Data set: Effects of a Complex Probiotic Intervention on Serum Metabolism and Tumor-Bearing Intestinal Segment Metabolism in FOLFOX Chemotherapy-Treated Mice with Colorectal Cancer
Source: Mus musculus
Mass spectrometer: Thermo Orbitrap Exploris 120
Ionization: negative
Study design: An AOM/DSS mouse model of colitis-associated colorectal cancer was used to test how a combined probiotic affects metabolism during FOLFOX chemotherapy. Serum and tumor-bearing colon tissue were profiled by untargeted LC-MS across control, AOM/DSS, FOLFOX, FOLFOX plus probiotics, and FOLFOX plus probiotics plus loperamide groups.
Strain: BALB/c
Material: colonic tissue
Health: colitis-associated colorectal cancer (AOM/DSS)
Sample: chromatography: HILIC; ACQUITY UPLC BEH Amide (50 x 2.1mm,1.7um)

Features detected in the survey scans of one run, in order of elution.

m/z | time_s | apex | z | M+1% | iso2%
595.199 | 222 | 8.3e5 | - | - | -
657.198 | 222 | 7.9e5 | 1 | 43 | -
402.163 | 222 | 5.0e5 | - | - | -
414.092 | 222 | 4.8e5 | - | - | -
420.100 | 222 | 4.7e5 | 1 | 14 | -
737.223 | 222 | 4.6e5 | - | - | -
318.094 | 222 | 4.2e5 | - | - | -
400.097 | 222 | 4.1e5 | - | - | -
739.201 | 222 | 4.1e5 | 1 | 54 | -
338.097 | 222 | 3.9e5 | - | - | -
677.201 | 222 | 3.7e5 | - | - | -
597.178 | 222 | 3.5e5 | - | - | -
576.192 | 222 | 3.5e5 | - | - | -
197.021 | 222 | 3.3e5 | - | - | -
123.902 | 222 | 3.2e5 | - | - | -
154.061 | 222 | 2.9e5 | - | - | -
679.181 | 222 | 2.8e5 | - | - | -
279.024 | 222 | 2.7e5 | - | - | -
388.147 | 222 | 2.6e5 | - | - | -
354.071 | 222 | 2.6e5 | - | - | -
401.092 | 222 | 2.4e5 | - | - | -
361.136 | 222 | 2.2e5 | - | - | -
192.987 | 222 | 1.9e5 | - | - | -
152.995 | 222 | 1.7e5 | - | - | -
267.024 | 222 | 1.6e5 | - | - | -
821.203 | 222 | 1.5e5 | - | - | -
759.204 | 222 | 1.4e5 | - | - | -
361.026 | 222 | 1.2e5 | - | - | -
540.129 | 222 | 1.0e5 | - | - | -
482.100 | 222 | 1.0e5 | - | - | -
470.150 | 222 | 9.9e4 | - | - | -
520.056 | 222 | 9.5e4 | - | - | -
439.123 | 222 | 9.1e4 | - | - | -
211.996 | 222 | 4.5e5 | - | - | -
559.201 | 222 | 3.5e5 | - | - | -
274.990 | 222 | 3.5e5 | - | - | -
317.001 | 222 | 3.3e5 | - | - | -
187.108 | 222 | 2.2e5 | - | - | -
231.059 | 222 | 2.0e5 | - | - | -
436.074 | 222 | 2.0e5 | - | - | -
258.070 | 222 | 1.7e5 | - | - | -
255.983 | 222 | 1.6e5 | - | - | -
458.126 | 222 | 1.6e5 | - | - | -
234.998 | 222 | 1.3e5 | - | - | -
256.980 | 222 | 1.1e5 | - | - | -
422.079 | 222 | 9.1e4 | - | - | -
210.053 | 223 | 5.2e5 | - | - | -
228.063 | 223 | 5.2e5 | - | - | -
114.019 | 223 | 2.0e5 | - | - | -
130.050 | 223 | 1.9e5 | - | - | -
345.094 | 223 | 1.8e5 | - | - | -
131.082 | 223 | 1.6e5 | - | - | -
209.045 | 223 | 1.3e5 | - | - | -
518.076 | 223 | 1.0e5 | - | - | -
553.152 | 224 | 3.4e5 | - | - | -
431.142 | 224 | 1.8e5 | - | - | -
85.029 | 224 | 1.1e5 | - | - | -
253.049 | 224 | 1.1e5 | - | - | -
378.053 | 224 | 8.9e5 | 1 | 9 | -
471.149 | 224 | 7.9e5 | - | - | -
147.029 | 224 | 6.2e5 | - | - | -
403.147 | 224 | 5.3e5 | - | - | -
425.129 | 224 | 4.7e5 | - | - | -
217.046 | 224 | 3.5e5 | - | - | -
460.057 | 224 | 2.6e5 | - | - | -
409.161 | 224 | 2.6e5 | - | - | -
507.132 | 224 | 2.5e5 | - | - | -
236.029 | 224 | 2.3e5 | - | - | -
135.980 | 224 | 2.2e5 | - | - | -
457.134 | 224 | 1.8e5 | - | - | -
394.027 | 224 | 1.6e5 | - | - | -
542.059 | 224 | 1.0e5 | - | - | -
451.084 | 225 | 1.2e6 | - | - | -
299.025 | 225 | 1.1e6 | - | - | -
389.096 | 225 | 1.1e6 | - | - | -
429.103 | 225 | 6.3e5 | - | - | -
411.078 | 225 | 4.9e5 | - | - | -
399.056 | 225 | 3.6e5 | 1 | 32 | -
261.072 | 225 | 3.2e5 | - | - | -
421.038 | 225 | 3.1e5 | - | - | -
487.068 | 225 | 2.9e5 | - | - | -
468.060 | 225 | 2.6e5 | - | - | -
640.184 | 225 | 2.2e5 | - | - | -
503.042 | 225 | 1.7e5 | - | - | -
490.042 | 225 | 1.7e5 | - | - | -
316.053 | 225 | 1.6e5 | - | - | -
312.024 | 225 | 1.5e5 | - | - | -
427.052 | 225 | 1.4e5 | - | - | -
334.006 | 225 | 1.4e5 | - | - | -
361.100 | 225 | 1.3e5 | - | - | -
230.066 | 225 | 1.3e5 | - | - | -
493.081 | 225 | 1.3e5 | - | - | -
404.088 | 225 | 9.9e4 | - | - | -
618.067 | 225 | 9.6e4 | - | - | -
572.181 | 225 | 9.5e4 | - | - | -
181.014 | 225 | 9.3e4 | - | - | -
128.035 | 226 | 1.1e6 | 1 | 5 | -
228.048 | 226 | 7.8e5 | - | - | -
102.056 | 226 | 7.7e5 | - | - | -
327.107 | 226 | 6.6e5 | - | - | -
162.030 | 226 | 6.2e5 | 1 | 8 | -
151.056 | 226 | 5.8e5 | - | - | -
574.099 | 226 | 5.4e5 | - | - | -
134.049 | 226 | 4.3e5 | - | - | -
331.053 | 226 | 3.7e5 | - | - | -
580.113 | 226 | 3.7e5 | - | - | -
552.117 | 226 | 3.6e5 | - | - | -
596.083 | 226 | 3.1e5 | 1 | 26 | -
107.066 | 226 | 3.0e5 | - | - | -
558.131 | 226 | 2.7e5 | - | - | -
305.044 | 226 | 2.6e5 | - | - | -
590.073 | 226 | 2.1e5 | - | - | -
602.094 | 226 | 2.1e5 | - | - | -
228.036 | 226 | 1.7e5 | - | - | -
518.125 | 226 | 1.6e5 | - | - | -
314.096 | 226 | 1.6e5 | - | - | -
147.042 | 226 | 1.5e5 | - | - | -
765.117 | 226 | 1.4e5 | - | - | -
771.129 | 226 | 1.3e5 | - | - | -
568.091 | 226 | 1.3e5 | - | - | -
245.970 | 226 | 1.2e5 | - | - | -
151.062 | 226 | 1.2e5 | - | - | -
490.129 | 226 | 1.2e5 | - | - | -
474.074 | 226 | 1.1e5 | - | - | -
488.160 | 226 | 1.1e5 | - | - | -
243.061 | 226 | 9.9e4 | - | - | -
612.056 | 226 | 9.9e4 | - | - | -
572.048 | 226 | 9.9e4 | - | - | -
359.043 | 226 | 9.2e5 | - | - | -
365.057 | 226 | 8.3e5 | - | - | -
256.044 | 226 | 8.3e5 | - | - | -
304.060 | 226 | 5.8e5 | - | - | -
253.004 | 226 | 4.8e5 | - | - | -
353.036 | 226 | 4.7e5 | - | - | -
375.017 | 226 | 3.8e5 | - | - | -
534.093 | 226 | 3.8e5 | - | - | -
272.017 | 226 | 3.6e5 | - | - | -
381.030 | 226 | 3.5e5 | - | - | -
234.062 | 226 | 3.5e5 | - | - | -
349.089 | 226 | 3.4e5 | - | - | -
528.080 | 226 | 3.4e5 | - | - | -
512.111 | 226 | 3.3e5 | - | - | -
136.964 | 226 | 2.9e5 | - | - | -
259.018 | 226 | 2.7e5 | - | - | -
506.098 | 226 | 2.5e5 | - | - | -
550.064 | 226 | 2.5e5 | - | - | -
422.040 | 226 | 2.3e5 | - | - | -
160.024 | 226 | 2.2e5 | - | - | -
184.001 | 226 | 2.0e5 | - | - | -
457.020 | 226 | 1.9e5 | - | - | -
428.053 | 226 | 1.8e5 | - | - | -
441.046 | 226 | 1.8e5 | - | - | -
404.103 | 226 | 1.8e5 | - | - | -
371.071 | 226 | 1.8e5 | - | - | -
556.075 | 226 | 1.7e5 | - | - | -
444.023 | 226 | 1.7e5 | - | - | -
544.053 | 226 | 1.6e5 | - | - | -
522.071 | 226 | 1.5e5 | - | - | -
447.060 | 226 | 1.5e5 | - | - | -
246.996 | 226 | 1.4e5 | - | - | -
244.013 | 226 | 1.4e5 | - | - | -
463.033 | 226 | 1.3e5 | - | - | -
540.106 | 226 | 1.3e5 | - | - | -
450.035 | 226 | 1.2e5 | - | - | -
719.098 | 226 | 1.2e5 | - | - | -
438.013 | 226 | 1.0e5 | - | - | -
566.036 | 226 | 1.0e5 | - | - | -
326.015 | 226 | 1.0e5 | - | - | -
244.022 | 226 | 9.9e4 | - | - | -
459.995 | 226 | 9.9e4 | - | - | -
266.004 | 227 | 7.6e5 | 1 | 7 | -
241.011 | 227 | 6.9e5 | - | - | -
332.033 | 227 | 6.5e5 | 1 | 9 | -
348.006 | 227 | 2.7e5 | - | - | -
338.046 | 227 | 2.4e5 | - | - | -
268.978 | 227 | 1.7e5 | - | - | -
335.007 | 227 | 1.7e5 | - | - | -
287.985 | 227 | 1.3e5 | - | - | -
290.022 | 227 | 1.2e5 | - | - | -
310.038 | 227 | 1.1e5 | - | - | -
466.008 | 227 | 9.2e4 | - | - | -
331.042 | 228 | 3.1e5 | 1 | 17 | -
229.011 | 228 | 3.1e5 | - | - | -
414.035 | 228 | 2.1e5 | - | - | -
387.999 | 228 | 1.2e5 | - | - | -
354.020 | 228 | 1.1e5 | - | - | -
350.981 | 228 | 1.0e5 | - | - | -
388.108 | 228 | 4.1e5 | - | - | -
387.025 | 228 | 2.3e5 | - | - | -
230.039 | 228 | 2.2e5 | - | - | -
325.113 | 228 | 1.7e5 | - | - | -
216.023 | 228 | 1.6e5 | - | - | -
430.009 | 228 | 1.6e5 | - | - | -
247.093 | 228 | 1.2e5 | - | - | -
301.064 | 229 | 7.3e5 | 1 | 9 | -
323.046 | 229 | 3.9e5 | - | - | -
307.078 | 229 | 3.4e5 | - | - | -
345.028 | 229 | 3.0e5 | - | - | -
203.030 | 229 | 2.6e5 | - | - | -
329.060 | 229 | 1.8e5 | - | - | -
